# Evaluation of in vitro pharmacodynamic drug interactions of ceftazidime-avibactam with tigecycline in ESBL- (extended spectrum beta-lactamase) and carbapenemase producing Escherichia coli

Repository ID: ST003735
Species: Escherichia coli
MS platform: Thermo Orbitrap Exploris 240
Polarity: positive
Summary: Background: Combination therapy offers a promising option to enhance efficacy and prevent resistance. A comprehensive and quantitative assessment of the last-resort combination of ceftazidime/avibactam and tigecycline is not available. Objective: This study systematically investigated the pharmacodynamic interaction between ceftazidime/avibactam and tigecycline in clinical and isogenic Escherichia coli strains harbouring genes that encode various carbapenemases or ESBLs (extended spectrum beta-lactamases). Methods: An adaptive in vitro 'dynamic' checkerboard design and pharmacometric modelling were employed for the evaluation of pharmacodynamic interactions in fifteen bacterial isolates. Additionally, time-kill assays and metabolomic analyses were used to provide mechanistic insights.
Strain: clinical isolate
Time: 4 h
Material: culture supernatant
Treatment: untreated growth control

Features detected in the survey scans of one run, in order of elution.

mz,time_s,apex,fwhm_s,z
132.065,3,9.3e5,6,-
132.102,6,5.2e6,18,-
132.065,10,1.0e6,6,-
120.065,11,2.1e6,7,-
106.050,11,7.5e5,14,-
166.086,12,4.0e6,30,-
118.086,12,2.4e6,8,-
90.055,13,2.3e6,14,-
76.039,13,6.5e5,25,1
60.044,14,1.1e6,15,-
120.065,15,2.1e6,4,-
150.058,16,2.1e6,10,-
72.081,16,1.5e6,5,-
106.050,16,7.7e5,14,-
86.096,17,2.3e6,6,-
118.086,19,2.4e6,7,-
130.050,20,7.6e5,9,-
104.070,22,9.8e5,9,-
150.058,23,2.2e6,8,-
120.065,23,2.1e6,9,-
74.060,23,6.7e5,18,-
72.081,24,1.6e6,9,-
132.102,25,5.2e6,8,-
130.050,25,7.9e5,7,-
490.817,25,6.2e5,4,1
118.086,28,2.4e6,14,-
150.058,28,2.1e6,8,-
120.065,28,2.0e6,3,-
104.070,28,8.8e5,7,-
90.055,29,2.4e6,9,-
86.096,33,2.4e6,5,-
60.044,34,1.1e6,21,-
86.096,38,2.5e6,17,-
70.065,40,2.5e6,41,-
72.081,40,1.5e6,13,-
130.050,40,8.6e5,18,-
628.194,41,2.3e6,7,1
708.510,41,6.3e5,5,-
654.331,41,5.5e5,5,-
711.504,42,5.0e6,6,2
733.517,42,4.0e6,6,2
491.374,42,3.7e6,6,2
755.530,42,3.2e6,6,2
681.495,42,3.0e6,8,2
518.296,42,2.2e6,6,1
777.543,42,1.7e6,6,2
371.101,42,1.7e6,6,1
554.175,42,1.6e6,5,1
520.311,42,1.6e6,5,1
469.361,42,1.6e6,7,2
446.275,42,1.0e6,6,-
539.049,42,9.7e5,6,3
510.306,42,8.9e5,5,-
534.327,42,8.9e5,6,-
553.725,42,8.7e5,7,3
606.348,42,8.3e5,5,1
592.332,42,7.6e5,6,-
524.374,42,7.6e5,6,3
568.400,42,7.0e5,6,3
821.569,42,6.6e5,8,2
577.744,42,5.7e5,6,3
464.358,42,5.7e5,6,-
835.585,42,5.6e5,8,2
689.491,43,5.5e6,6,2
535.400,43,5.5e6,6,2
418.243,43,5.0e6,5,1
513.387,43,4.8e6,6,2
571.428,43,4.2e6,8,2
506.296,43,4.1e6,6,1
485.289,43,3.6e6,6,1
357.191,43,3.2e6,6,1
404.228,43,2.8e6,6,1
556.441,43,2.6e6,6,1
468.389,43,2.4e6,6,1
505.389,43,2.4e6,8,-
502.316,43,2.3e6,6,1
600.467,43,2.2e6,6,1
644.493,43,2.0e6,5,1
434.275,43,1.9e6,6,1
492.280,43,1.8e6,6,1
369.191,43,1.6e6,6,1
788.608,43,1.4e6,6,1
355.175,43,1.4e6,5,-
700.556,43,1.4e6,6,1
389.217,43,1.4e6,6,-
832.635,43,1.4e6,6,1
688.519,43,1.2e6,5,1
482.405,43,1.1e6,6,-
656.530,43,1.1e6,6,1
799.556,43,1.1e6,7,2
612.504,43,1.1e6,6,1
422.253,43,1.0e6,6,1
570.457,43,1.0e6,6,1
305.174,43,1.0e6,6,-
496.421,43,1.0e6,6,-
504.280,43,9.8e5,6,-
614.483,43,9.7e5,6,-
329.196,43,9.4e5,5,-
401.217,43,9.4e5,5,-
540.447,43,9.4e5,7,-
